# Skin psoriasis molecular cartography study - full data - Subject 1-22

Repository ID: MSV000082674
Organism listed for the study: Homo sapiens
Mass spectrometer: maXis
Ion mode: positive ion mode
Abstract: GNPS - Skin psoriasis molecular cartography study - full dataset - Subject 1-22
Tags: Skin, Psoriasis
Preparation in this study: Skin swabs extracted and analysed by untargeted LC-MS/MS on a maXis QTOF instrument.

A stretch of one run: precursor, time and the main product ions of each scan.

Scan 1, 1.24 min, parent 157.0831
m/e: 93.071, 97.069, 114.055, 120.980, 130.085, 138.102, 139.075, 141.061, 141.095, 157.084
int: 4, 3, 3, 6, 5, 4, 27, 4, 13, 100

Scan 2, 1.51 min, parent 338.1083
m/e: 87.084, 131.110, 181.080, 183.101, 188.082, 194.974, 206.092, 219.157, 225.110, 235.120
int: 20, 21, 100, 61, 23, 19, 66, 20, 34, 20

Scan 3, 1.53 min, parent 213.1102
m/e: 100.072, 125.052, 150.072, 167.116, 179.107, 194.006, 195.099, 195.122, 209.000, 213.109
int: 10, 13, 15, 11, 12, 17, 28, 24, 11, 100

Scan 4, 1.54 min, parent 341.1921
m/e: 105.031, 107.086, 131.070, 163.072, 173.096, 181.083, 183.099, 191.069, 206.087, 339.112
int: 8, 3, 4, 11, 3, 41, 100, 4, 4, 4

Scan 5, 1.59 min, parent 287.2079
m/e: 114.090, 115.077, 182.153, 228.159, 253.140, 253.176, 269.204, 272.226, 277.091, 287.208
int: 18, 7, 29, 6, 8, 12, 7, 7, 7, 100

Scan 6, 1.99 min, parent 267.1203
m/e: 121.084, 147.123, 164.079, 165.092, 231.158, 249.144, 251.056, 251.093, 251.188, 265.142
int: 56, 47, 48, 48, 100, 78, 47, 48, 67, 79

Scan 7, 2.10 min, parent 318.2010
m/e: 116.069, 159.076, 165.053, 200.105, 235.095, 263.095, 281.101, 300.186, 316.213, 318.203
int: 21, 20, 8, 56, 6, 9, 15, 19, 8, 100

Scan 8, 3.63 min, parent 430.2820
m/e: 103.076, 127.076, 133.088, 143.104, 147.100, 209.115, 283.181, 421.767, 422.267, 430.276
int: 78, 57, 75, 55, 80, 72, 69, 83, 100, 58

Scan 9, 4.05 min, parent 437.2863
m/e: 123.081, 133.087, 191.110, 217.146, 377.229, 419.245, 419.276, 435.234, 435.266, 437.288
int: 3, 3, 3, 3, 7, 4, 6, 34, 24, 100

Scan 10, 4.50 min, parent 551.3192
m/e: 104.106, 184.074, 335.184, 409.216, 436.246, 531.298, 534.317, 549.306, 549.374, 551.318
int: 8, 22, 9, 9, 8, 11, 8, 55, 27, 100

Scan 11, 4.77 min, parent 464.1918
m/e: 149.060, 227.126, 237.077, 241.141, 245.141, 259.151, 341.100, 411.240, 429.249, 430.254
int: 47, 41, 30, 52, 52, 31, 28, 30, 100, 21

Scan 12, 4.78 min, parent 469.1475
m/e: 123.080, 163.112, 189.115, 227.127, 415.279, 433.268, 435.273, 467.257, 467.289, 469.146
int: 4, 6, 4, 5, 4, 4, 9, 10, 7, 100

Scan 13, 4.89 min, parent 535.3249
m/e: 184.073, 335.185, 393.229, 419.242, 477.285, 515.298, 518.328, 519.329, 533.305, 535.324
int: 44, 12, 10, 19, 10, 10, 22, 14, 50, 100

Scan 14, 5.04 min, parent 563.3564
m/e: 227.128, 447.270, 503.298, 529.305, 543.333, 545.333, 547.329, 560.328, 561.340, 563.356
int: 8, 5, 5, 10, 6, 5, 6, 7, 50, 100

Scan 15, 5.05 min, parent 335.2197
m/e: 99.046, 121.101, 151.110, 223.097, 253.183, 317.211, 319.201, 333.164, 333.206, 335.217
int: 8, 7, 7, 10, 9, 7, 9, 13, 10, 100

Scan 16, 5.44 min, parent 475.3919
m/e: 227.127, 236.171, 240.232, 241.236, 320.296, 338.303, 374.280, 443.257, 473.252, 475.393
int: 4, 12, 100, 16, 3, 12, 9, 3, 3, 69

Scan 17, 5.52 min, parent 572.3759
m/e: 125.096, 189.111, 227.128, 245.137, 289.144, 385.224, 537.344, 553.341, 555.317, 555.346
int: 42, 55, 100, 62, 82, 51, 63, 43, 39, 69

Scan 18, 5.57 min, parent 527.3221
m/e: 213.113, 215.128, 227.128, 385.220, 445.314, 489.364, 509.306, 509.339, 525.317, 527.326
int: 58, 91, 59, 88, 67, 66, 67, 71, 60, 100

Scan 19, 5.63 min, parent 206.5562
m/e: 105.034, 131.087, 145.102, 147.978, 160.988, 161.130, 178.998, 195.053, 197.009, 204.056
int: 100, 4, 4, 6, 19, 4, 13, 8, 19, 15

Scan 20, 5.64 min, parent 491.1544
m/e: 105.033, 149.059, 160.990, 334.096, 335.097, 371.081, 389.090, 475.107, 489.282, 489.321
int: 21, 28, 11, 100, 16, 9, 8, 18, 11, 7
